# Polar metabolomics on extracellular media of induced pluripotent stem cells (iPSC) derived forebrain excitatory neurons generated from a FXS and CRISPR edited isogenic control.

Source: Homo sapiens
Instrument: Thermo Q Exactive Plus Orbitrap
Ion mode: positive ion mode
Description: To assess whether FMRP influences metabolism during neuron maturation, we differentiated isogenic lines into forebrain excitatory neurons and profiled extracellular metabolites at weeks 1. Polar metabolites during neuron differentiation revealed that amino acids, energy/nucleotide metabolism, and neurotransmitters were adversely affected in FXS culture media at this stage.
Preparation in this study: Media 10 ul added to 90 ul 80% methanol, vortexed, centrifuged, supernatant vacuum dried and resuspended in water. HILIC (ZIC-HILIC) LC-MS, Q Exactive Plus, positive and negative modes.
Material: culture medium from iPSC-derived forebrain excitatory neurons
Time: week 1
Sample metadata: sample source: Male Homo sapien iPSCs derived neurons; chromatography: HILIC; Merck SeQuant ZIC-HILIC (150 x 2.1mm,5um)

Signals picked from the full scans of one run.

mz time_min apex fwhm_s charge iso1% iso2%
82.066 9.76 3.8e4 67 - - -
232.140 9.76 3.4e4 7 - - -
149.096 9.76 3.4e4 48 - - -
166.123 9.76 3.2e4 9 - - -
212.087 9.76 3.2e4 16 - - -
146.137 9.76 3.2e4 14 - - -
409.028 9.76 3.0e4 13 - - -
162.091 9.76 2.3e4 10 - - -
123.055 9.79 4.2e5 51 - - -
134.071 9.79 1.9e5 107 - - -
148.087 9.79 1.2e5 26 - - -
218.125 9.79 9.0e4 12 - - -
126.091 9.79 8.0e4 65 - - -
671.063 9.79 6.4e4 25 - - -
206.093 9.79 6.0e4 13 - - -
156.139 9.79 5.6e4 45 - - -
164.082 9.79 5.6e4 25 - - -
212.106 9.79 4.5e4 30 - - -
154.050 9.79 4.2e4 46 - - -
178.097 9.79 3.5e4 23 - - -
176.082 9.79 3.0e4 25 - - -
190.097 9.81 2.6e5 22 - - -
455.038 9.81 2.5e5 29 - - -
166.097 9.81 1.3e5 23 - - -
351.040 9.81 8.6e4 22 - - -
97.029 9.81 4.3e4 20 - - -
209.128 9.81 3.5e4 23 - - -
208.108 9.81 2.9e4 22 - - -
282.082 9.83 1.6e5 13 - - -
643.063 9.83 6.5e4 22 - - -
221.003 9.83 6.0e4 28 - - -
181.097 9.83 5.3e4 33 - - -
188.082 9.83 5.3e4 29 - - -
264.071 9.83 4.0e4 15 - - -
189.113 9.83 3.9e4 17 - - -
179.030 9.83 3.1e4 10 - - -
203.184 9.83 3.0e4 7 - - -
179.118 9.83 2.8e4 17 - - -
146.060 9.83 2.7e4 22 - - -
254.987 9.86 6.3e4 33 - - -
109.040 9.86 5.3e4 62 - - -
110.068 9.86 5.0e4 9 - - -
304.064 9.86 5.0e4 6 - - -
206.067 9.86 3.1e4 15 - - -
101.116 9.88 4.1e4 22 - - -
156.149 9.88 3.9e4 17 - - -
105.104 9.88 3.9e4 7 - - -
192.077 9.91 4.7e4 33 - - -
315.050 9.91 4.4e4 29 - - -
168.102 9.91 3.9e4 30 - - -
291.640 9.91 3.2e4 20 - - -
175.090 9.93 3.4e4 68 - - -
296.005 9.93 3.0e4 13 - - -
152.107 9.96 4.0e4 38 - - -
260.983 9.96 3.6e4 10 - - -
105.070 9.96 2.8e4 17 - - -
178.059 9.98 4.9e5 16 - - -
445.164 9.98 9.7e4 15 - - -
582.272 9.98 7.6e4 19 - - -
600.283 9.98 5.5e4 16 - - -
135.092 9.98 5.1e4 29 - - -
75.094 9.98 3.9e4 26 - - -
405.199 10.00 4.5e4 49 - - -
280.162 10.00 3.4e4 42 - - -
143.154 10.03 5.1e4 46 - - -
172.169 10.03 4.4e4 83 - - -
265.104 10.03 3.6e4 7 - - -
194.137 10.03 3.5e4 29 - - -
100.112 10.05 3.4e5 70 - - -
104.097 10.05 2.2e5 10 - - -
149.060 10.05 3.9e4 46 - - -
200.041 10.08 9.2e4 45 - - -
104.091 10.08 5.6e4 16 - - -
219.073 10.08 3.0e4 49 - - -
169.072 10.08 2.7e4 12 - - -
106.111 10.10 2.9e5 17 - - -
180.138 10.10 3.6e4 42 - - -
140.021 10.10 3.5e4 63 - - -
96.081 10.12 1.9e5 86 - - -
251.989 10.12 6.6e4 19 - - -
213.123 10.12 4.4e4 78 - - -
234.918 10.12 4.4e4 51 - - -
109.101 10.12 4.3e4 61 - - -
221.074 10.12 3.0e4 36 - - -
105.104 10.15 4.5e5 19 1 7 -
122.007 10.15 1.1e5 55 - - -
96.958 10.15 7.9e4 58 - - -
155.154 10.15 5.7e4 128 - - -
124.059 10.15 4.1e4 62 - - -
300.645 10.15 4.0e4 25 - - -
131.082 10.15 3.4e4 112 - - -
168.946 10.15 2.6e4 10 - - -
70.066 10.17 2.5e5 9 - - -
120.102 10.17 1.2e5 93 - - -
217.129 10.17 5.1e4 14 - - -
247.129 10.17 4.7e4 10 - - -
156.138 10.17 4.3e4 58 - - -
218.984 10.20 8.1e4 47 - - -
359.153 10.20 5.6e4 12 - - -
199.015 10.20 4.6e4 63 - - -
